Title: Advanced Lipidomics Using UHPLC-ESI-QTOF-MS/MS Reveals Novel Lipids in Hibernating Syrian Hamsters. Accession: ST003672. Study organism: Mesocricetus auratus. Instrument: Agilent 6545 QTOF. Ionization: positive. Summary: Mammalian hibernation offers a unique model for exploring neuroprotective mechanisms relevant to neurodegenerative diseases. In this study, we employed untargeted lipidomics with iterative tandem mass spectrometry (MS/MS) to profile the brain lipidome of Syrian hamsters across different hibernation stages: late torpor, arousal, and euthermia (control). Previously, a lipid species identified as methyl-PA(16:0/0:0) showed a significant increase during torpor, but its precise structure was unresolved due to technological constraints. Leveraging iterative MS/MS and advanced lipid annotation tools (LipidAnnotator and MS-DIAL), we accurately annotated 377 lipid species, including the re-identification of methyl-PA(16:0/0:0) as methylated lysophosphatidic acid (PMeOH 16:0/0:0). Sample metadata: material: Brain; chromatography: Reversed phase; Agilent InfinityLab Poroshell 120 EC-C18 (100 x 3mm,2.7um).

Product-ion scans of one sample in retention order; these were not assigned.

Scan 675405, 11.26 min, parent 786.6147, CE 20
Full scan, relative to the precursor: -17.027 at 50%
59.061 (1.000); 67.054 (0.050); 125.106 (0.077); 184.074 (0.094); 189.061 (0.069); 191.176 (0.123); 267.258 (0.110); 305.284 (0.082); 306.739 (0.121); 339.290 (0.446); 390.275 (0.450); 419.249 (0.059); 506.973 (0.090); 518.007 (0.142); 553.467 (0.042); 587.538 (0.125); 644.836 (0.050); 710.541 (0.043); 728.558 (0.343); 769.575 (0.082)

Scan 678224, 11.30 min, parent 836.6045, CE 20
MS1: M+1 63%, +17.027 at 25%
141.138 (0.029); 355.289 (0.008); 392.290 (0.018); 466.265 (0.006); 532.266 (0.019); 573.019 (0.028); 637.557 (0.068); 651.530 (0.085); 652.530 (0.028); 754.616 (0.007); 836.600 (1.000)

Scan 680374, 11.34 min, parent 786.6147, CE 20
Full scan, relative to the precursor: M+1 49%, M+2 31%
59.061 (1.000); 60.065 (0.137); 113.129 (0.065); 124.110 (0.042); 184.074 (0.270); 339.290 (0.167); 365.307 (0.048); 390.281 (0.187); 462.295 (0.113); 508.266 (0.047); 587.538 (0.130); 624.589 (0.080); 625.607 (0.148); 720.342 (0.113); 728.566 (0.168); 770.174 (0.101); 770.570 (0.119)

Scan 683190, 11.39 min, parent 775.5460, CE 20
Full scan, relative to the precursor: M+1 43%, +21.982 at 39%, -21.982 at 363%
59.062 (0.467); 106.967 (0.240); 108.979 (0.040); 111.094 (0.024); 164.011 (0.120); 189.128 (0.106); 193.045 (0.154); 214.250 (0.118); 221.138 (0.167); 228.191 (0.084); 438.957 (0.122); 653.468 (0.046); 733.509 (0.115); 775.539 (1.000)

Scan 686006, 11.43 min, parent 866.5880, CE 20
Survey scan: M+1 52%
86.096 (0.129); 300.987 (0.046); 725.518 (0.069); 781.620 (0.068); 784.582 (1.000); 785.584 (0.248); 808.503 (0.054); 866.588 (0.376)

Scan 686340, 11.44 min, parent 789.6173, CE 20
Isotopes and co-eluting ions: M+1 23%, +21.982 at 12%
184.073 (1.000); 185.076 (0.165); 789.620 (0.938)

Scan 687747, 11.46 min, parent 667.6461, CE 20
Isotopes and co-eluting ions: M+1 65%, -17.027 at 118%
59.060 (1.000); 102.069 (0.055); 135.092 (0.042); 311.296 (0.048); 473.279 (0.046)

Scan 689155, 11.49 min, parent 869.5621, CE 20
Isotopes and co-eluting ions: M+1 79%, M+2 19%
59.059 (0.349); 280.086 (0.098); 723.086 (0.028); 725.509 (0.140); 751.524 (0.144); 752.525 (0.056); 784.584 (0.618); 785.500 (0.101); 785.576 (0.050); 787.582 (0.030); 810.584 (0.115); 811.595 (0.295); 812.615 (0.059); 869.559 (1.000)

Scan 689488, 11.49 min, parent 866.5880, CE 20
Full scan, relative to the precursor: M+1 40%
59.059 (0.084); 202.177 (0.111); 246.094 (0.041); 725.510 (0.077); 781.630 (0.049); 784.581 (1.000); 784.907 (0.042); 785.588 (0.217); 810.590 (0.057); 866.590 (0.259)

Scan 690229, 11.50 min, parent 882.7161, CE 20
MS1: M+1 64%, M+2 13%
59.061 (1.000); 806.646 (0.081); 882.707 (0.092)

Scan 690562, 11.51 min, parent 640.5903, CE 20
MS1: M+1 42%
59.061 (0.354); 155.070 (0.070); 268.171 (0.162); 283.264 (0.427); 342.299 (0.051); 387.326 (0.115); 418.908 (0.037); 640.588 (1.000)

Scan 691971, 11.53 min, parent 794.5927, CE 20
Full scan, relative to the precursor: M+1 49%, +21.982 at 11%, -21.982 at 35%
59.063 (0.044); 59.075 (0.071); 103.064 (0.047); 130.161 (0.031); 133.084 (0.019); 153.084 (0.027); 184.072 (0.041); 221.188 (0.052); 226.080 (0.036); 269.245 (0.032); 794.591 (1.000)

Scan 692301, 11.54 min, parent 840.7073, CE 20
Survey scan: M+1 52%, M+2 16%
59.061 (1.000); 207.997 (0.080); 602.589 (0.083); 764.637 (0.097); 765.643 (0.062); 840.702 (0.066)

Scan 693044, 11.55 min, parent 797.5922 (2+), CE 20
59.061 (0.134); 656.569 (1.000); 657.571 (0.060); 797.591 (0.118); 810.596 (0.075); 811.596 (0.049)

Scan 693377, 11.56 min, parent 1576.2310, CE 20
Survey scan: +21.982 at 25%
633.587 (0.039); 788.616 (0.054); 789.633 (0.015); 802.594 (0.010); 810.601 (0.036); 1060.306 (0.007); 1088.824 (0.010); 1186.602 (0.006); 1415.755 (0.008); 1491.596 (0.008); 1527.372 (0.012); 1548.898 (0.008); 1567.010 (0.018); 1569.597 (0.028); 1572.353 (0.007); 1576.224 (1.000)

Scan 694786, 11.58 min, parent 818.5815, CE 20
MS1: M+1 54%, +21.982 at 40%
59.061 (0.073); 164.007 (0.040); 633.581 (1.000); 634.586 (0.140); 760.585 (0.051); 818.573 (0.171)

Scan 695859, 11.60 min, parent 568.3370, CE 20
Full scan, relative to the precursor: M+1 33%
59.061 (0.185); 173.082 (0.068); 465.192 (0.053); 465.235 (1.000); 510.393 (0.053)

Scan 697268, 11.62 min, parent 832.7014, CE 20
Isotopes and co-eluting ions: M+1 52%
59.061 (1.000); 612.591 (0.091); 832.698 (0.111)

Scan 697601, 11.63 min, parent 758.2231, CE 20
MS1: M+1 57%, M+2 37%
59.062 (0.861); 73.046 (0.106); 87.047 (0.145); 147.067 (0.217); 207.033 (0.215); 213.106 (0.092); 221.085 (0.094); 239.244 (0.048); 263.148 (0.063); 281.052 (1.000); 313.274 (0.085); 341.015 (0.132); 355.069 (0.311); 369.348 (0.188); 370.200 (0.118); 400.988 (0.060); 415.039 (0.086); 429.094 (0.284); 452.452 (0.095); 503.109 (0.604); 504.113 (0.059); 560.564 (0.075); 596.606 (0.090); 610.689 (0.062); 617.538 (0.065); 618.990 (0.103); 739.622 (0.088); 758.218 (0.685)

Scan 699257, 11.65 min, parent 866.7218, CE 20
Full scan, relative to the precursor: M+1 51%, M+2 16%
59.061 (1.000); 207.999 (0.114); 628.601 (0.098); 790.657 (0.202); 791.659 (0.064); 808.662 (0.043); 866.719 (0.146)

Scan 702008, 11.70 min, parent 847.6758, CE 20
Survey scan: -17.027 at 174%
59.060 (0.140); 125.001 (0.057); 184.072 (0.440); 185.079 (0.094); 202.963 (0.073); 551.408 (0.046); 629.620 (0.043); 765.584 (0.089); 766.582 (0.070); 787.567 (0.048); 788.621 (0.099); 789.621 (1.000); 790.624 (0.184); 804.732 (0.044)

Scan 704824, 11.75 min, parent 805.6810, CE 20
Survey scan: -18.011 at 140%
59.062 (0.047); 104.107 (0.078); 126.088 (0.098); 184.073 (1.000); 343.097 (0.065); 503.403 (0.051); 702.513 (0.074); 725.566 (0.049); 787.685 (0.049); 805.672 (0.216)

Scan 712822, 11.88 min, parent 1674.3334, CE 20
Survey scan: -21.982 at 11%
848.657 (1.000); 849.661 (0.139); 1674.322 (0.270)

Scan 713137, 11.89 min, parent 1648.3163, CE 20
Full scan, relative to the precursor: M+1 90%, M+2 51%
822.644 (0.795); 823.645 (0.141); 848.658 (1.000); 849.668 (0.097); 1648.317 (0.267)

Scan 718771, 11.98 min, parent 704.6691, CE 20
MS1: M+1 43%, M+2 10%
59.061 (1.000)

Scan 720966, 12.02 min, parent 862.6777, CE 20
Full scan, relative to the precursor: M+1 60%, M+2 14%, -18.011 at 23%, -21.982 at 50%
59.061 (0.241); 110.096 (0.013); 237.077 (0.037); 342.337 (0.018); 562.409 (0.017); 660.626 (0.010); 700.625 (0.023); 752.083 (0.011); 854.000 (0.016); 862.674 (1.000)

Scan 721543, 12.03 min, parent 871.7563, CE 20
59.061 (1.000); 651.646 (0.103); 813.702 (0.046); 871.752 (0.121)

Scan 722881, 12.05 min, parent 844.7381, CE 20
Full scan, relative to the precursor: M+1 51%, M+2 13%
59.061 (1.000); 168.003 (0.041); 624.631 (0.130); 659.591 (0.088); 844.733 (0.164)

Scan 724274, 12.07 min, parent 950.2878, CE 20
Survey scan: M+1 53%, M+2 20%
59.061 (1.000)

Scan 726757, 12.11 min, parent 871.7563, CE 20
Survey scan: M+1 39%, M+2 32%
59.061 (1.000); 81.069 (0.066); 182.101 (0.075); 266.276 (0.067); 370.371 (0.054); 381.334 (0.085); 466.310 (0.073); 651.643 (0.120); 679.504 (0.089); 687.620 (0.269); 767.263 (0.042)

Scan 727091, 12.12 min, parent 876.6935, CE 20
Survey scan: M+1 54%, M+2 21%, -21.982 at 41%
59.061 (0.168); 60.057 (0.039); 133.984 (0.011); 231.094 (0.010); 255.230 (0.007); 656.638 (0.007); 661.931 (0.007); 818.657 (0.013); 834.507 (0.014); 860.667 (0.008); 876.690 (1.000)

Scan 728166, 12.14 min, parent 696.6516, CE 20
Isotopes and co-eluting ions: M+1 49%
59.061 (0.587); 95.088 (0.045); 114.092 (0.059); 174.149 (0.069); 179.179 (0.034); 309.276 (0.086); 311.294 (0.362); 312.296 (0.095); 339.334 (0.052); 440.407 (0.060); 551.506 (0.082); 567.314 (0.038); 638.636 (0.042); 696.648 (1.000)

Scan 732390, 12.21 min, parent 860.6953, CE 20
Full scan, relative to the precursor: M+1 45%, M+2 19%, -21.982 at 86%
59.060 (0.189); 104.992 (0.156); 182.209 (0.171); 184.072 (0.424); 239.034 (0.113); 282.255 (0.113); 396.278 (0.024); 406.983 (0.087); 575.507 (0.057); 618.188 (0.075); 645.543 (0.174); 651.003 (0.092); 675.631 (0.072); 695.930 (0.041); 713.482 (0.141); 773.506 (0.036); 801.669 (0.043); 802.664 (0.446); 803.688 (0.049); 860.697 (1.000)

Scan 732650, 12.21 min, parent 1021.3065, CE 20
59.061 (1.000)

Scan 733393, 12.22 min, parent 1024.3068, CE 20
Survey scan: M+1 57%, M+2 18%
59.061 (1.000)

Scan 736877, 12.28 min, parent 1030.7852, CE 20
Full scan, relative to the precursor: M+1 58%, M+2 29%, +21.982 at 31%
117.071 (0.175); 133.100 (0.086); 201.165 (0.098); 322.274 (0.053); 326.271 (0.094); 327.270 (0.093); 495.328 (0.109); 497.878 (0.072); 623.498 (0.329); 651.528 (0.964); 652.532 (0.218); 828.498 (0.048); 855.271 (0.060); 866.655 (0.053); 899.022 (0.116); 911.132 (0.076); 989.984 (0.193); 1030.781 (1.000)

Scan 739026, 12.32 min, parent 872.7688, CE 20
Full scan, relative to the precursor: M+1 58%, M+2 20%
59.060 (1.000); 60.063 (0.181); 184.073 (0.269); 241.000 (0.054); 634.646 (0.047); 652.663 (0.122); 653.657 (0.057); 687.630 (0.382); 687.975 (0.053); 688.632 (0.141); 814.712 (0.125); 855.515 (0.051); 872.773 (0.155)

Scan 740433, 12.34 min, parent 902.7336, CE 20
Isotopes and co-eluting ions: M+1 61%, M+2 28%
59.061 (0.159); 184.072 (0.301); 366.994 (0.065); 628.452 (0.063); 697.105 (0.122); 844.677 (1.000); 844.953 (0.059); 845.701 (0.151)

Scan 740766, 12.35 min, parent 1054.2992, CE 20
59.061 (0.885); 60.059 (0.141); 138.126 (0.257); 221.085 (1.000); 222.079 (0.108); 281.048 (0.640); 295.100 (0.285); 298.251 (0.256); 326.271 (0.083); 352.281 (0.142); 355.072 (0.898); 374.921 (0.109); 429.089 (0.729); 442.240 (0.115); 445.118 (0.249); 461.262 (0.120); 503.106 (0.707); 575.501 (0.095); 577.129 (0.248); 605.546 (0.217); 640.547 (0.118); 884.489 (0.127); 946.675 (0.211); 950.968 (0.121); 951.644 (0.076); 978.869 (0.121); 1027.408 (0.216); 1054.296 (0.972)

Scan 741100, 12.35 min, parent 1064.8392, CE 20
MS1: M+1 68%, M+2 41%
59.061 (0.203); 188.069 (0.088); 380.257 (0.052); 501.265 (0.114); 599.505 (0.042); 614.940 (0.148); 627.536 (0.604); 628.539 (0.054); 644.095 (0.128); 694.794 (0.093); 853.949 (0.070); 888.927 (0.055); 917.964 (0.110); 932.961 (0.108); 933.077 (0.098); 936.201 (0.049); 958.404 (0.122); 1006.779 (1.000); 1007.784 (0.181)

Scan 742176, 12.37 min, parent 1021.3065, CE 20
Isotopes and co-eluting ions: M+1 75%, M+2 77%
59.061 (1.000); 228.985 (0.059); 953.966 (0.043)

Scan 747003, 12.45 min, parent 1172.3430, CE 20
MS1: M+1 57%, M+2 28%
59.061 (1.000)

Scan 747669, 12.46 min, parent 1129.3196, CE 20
207.030 (0.167); 221.085 (0.523); 267.000 (0.106); 268.996 (0.140); 281.052 (0.121); 295.100 (0.077); 341.015 (0.068); 342.019 (0.123); 355.068 (0.555); 356.075 (0.194); 357.066 (0.086); 369.115 (0.068); 429.092 (0.450); 430.085 (0.417); 431.086 (0.054); 489.058 (0.060); 503.100 (0.096); 504.101 (0.292); 578.126 (0.282); 764.012 (0.137); 834.015 (0.069); 889.976 (0.080); 946.933 (0.055); 960.597 (0.085); 1005.145 (0.072); 1112.291 (0.094); 1112.596 (0.122); 1129.312 (1.000)

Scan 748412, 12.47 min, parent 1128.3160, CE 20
59.059 (0.084); 221.085 (0.576); 281.049 (0.205); 295.102 (0.975); 341.020 (0.129); 355.071 (1.000); 356.069 (0.147); 390.308 (0.120); 429.088 (0.962); 489.047 (0.146); 503.108 (0.254); 577.132 (0.049); 684.971 (0.223); 729.072 (0.076); 742.690 (0.198); 778.473 (0.158); 840.392 (0.077); 868.179 (0.257); 950.004 (0.082); 974.405 (0.171); 984.423 (0.049); 1128.311 (0.855)

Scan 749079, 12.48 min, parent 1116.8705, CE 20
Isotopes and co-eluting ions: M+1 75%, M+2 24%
651.535 (0.328); 938.001 (0.100); 961.932 (0.083); 969.413 (0.073); 970.730 (0.056); 984.129 (0.053); 1058.816 (1.000); 1059.829 (0.047); 1072.555 (0.046)

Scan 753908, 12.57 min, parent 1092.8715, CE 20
57.070 (0.110); 200.988 (0.074); 627.535 (0.221); 653.454 (0.087); 752.307 (0.104); 917.477 (0.078); 943.896 (0.237); 960.350 (0.040); 1005.069 (0.089); 1034.811 (1.000); 1035.810 (0.122); 1049.622 (0.066)

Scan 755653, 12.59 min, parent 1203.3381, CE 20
221.084 (0.274); 281.053 (0.141); 283.048 (0.039); 295.100 (0.065); 341.022 (0.050); 355.070 (0.255); 356.068 (0.163); 415.037 (0.032); 429.089 (0.138); 430.087 (0.166); 444.142 (0.035); 460.719 (0.033); 503.102 (0.133); 504.105 (0.274); 505.104 (0.060); 563.077 (0.077); 652.138 (0.156); 693.505 (0.035); 717.935 (0.038); 850.833 (0.036); 1011.988 (0.035); 1017.126 (0.035); 1079.037 (0.101); 1079.790 (0.033); 1127.751 (0.080); 1127.832 (0.041); 1181.737 (0.072); 1203.330 (1.000)

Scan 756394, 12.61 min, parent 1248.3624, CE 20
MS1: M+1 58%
59.060 (1.000); 783.836 (0.040); 1077.863 (0.041); 1135.528 (0.054); 1188.096 (0.066); 1211.055 (0.058); 1230.253 (0.073)

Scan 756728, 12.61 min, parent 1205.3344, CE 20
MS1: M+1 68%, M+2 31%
223.085 (0.115); 230.022 (0.115); 281.047 (0.301); 283.051 (0.295); 305.965 (0.110); 355.072 (0.140); 371.118 (0.161); 393.294 (0.065); 429.086 (0.281); 430.095 (0.165); 431.091 (0.067); 446.439 (0.261); 503.100 (0.344); 505.105 (1.000); 506.105 (0.301); 952.985 (0.208); 969.311 (0.122); 980.991 (0.136); 1029.861 (0.167); 1073.914 (0.044); 1074.009 (0.172); 1095.279 (0.072); 1117.478 (0.051); 1205.328 (0.565)

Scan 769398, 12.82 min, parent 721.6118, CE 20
59.061 (1.000)

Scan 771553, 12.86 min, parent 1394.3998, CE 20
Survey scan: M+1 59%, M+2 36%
59.061 (1.000); 1394.400 (0.042)
